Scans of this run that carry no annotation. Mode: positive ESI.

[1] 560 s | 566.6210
189.164:7 255.061:9 263.254:6 267.231:7 292.079:6 298.275:6 298.347:6 312.322:7 327.224:8 338.234:6 338.296:6 396.272:7 428.742:7 507.277:7 563.522:7 564.426:15 564.608:50 566.622:100

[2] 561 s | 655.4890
163.152:14 172.101:35 173.106:21 186.110:32 216.921:15 253.217:13 267.160:25 268.113:36 269.130:14 375.246:20 412.119:14 576.409:15 624.796:16 653.409:14 653.430:14 653.472:14 653.498:15 655.491:100

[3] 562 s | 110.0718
78.999:14 97.992:13 98.134:4 100.014:13 101.124:9 110.072:100

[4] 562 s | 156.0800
111.970:12 139.053:15 154.066:10 156.082:100

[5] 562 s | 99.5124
97.009:53 99.512:100

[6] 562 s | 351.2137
80.946:16 91.054:16 124.088:20 150.929:16 158.080:15 205.134:19 233.007:17 240.020:15 291.268:21 293.174:19 296.202:15 306.207:17 307.015:18 312.196:15 322.323:16 332.203:16 349.205:39 351.212:100

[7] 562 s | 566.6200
159.970:10 203.185:11 281.250:12 298.348:22 304.217:9 327.703:9 333.131:9 335.181:9 403.228:13 407.198:10 409.258:10 436.977:9 521.081:10 538.372:9 563.537:11 563.595:11 564.605:48 566.621:100

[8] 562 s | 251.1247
87.045:16 119.083:13 125.082:10 192.068:10 195.081:14 202.019:10 212.111:21 234.110:8 237.152:10 251.125:100

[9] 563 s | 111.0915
89.000:15 111.092:100

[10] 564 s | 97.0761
97.038:18 97.076:100

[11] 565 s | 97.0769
79.995:15 97.077:100

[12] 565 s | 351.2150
90.982:26 111.091:23 148.986:32 167.044:22 181.053:25 232.100:24 259.215:30 267.159:20 272.131:21 284.951:19 291.200:23 307.085:27 315.182:23 333.205:23 333.312:26 334.209:22 349.201:89 351.215:100

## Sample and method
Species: Homo sapiens
Acquired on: maXis
Material: skin of right hand
Title: Amazon urbanization skin and environmental samples
Tags: Amazon, skin, environment, urbanization
Accession: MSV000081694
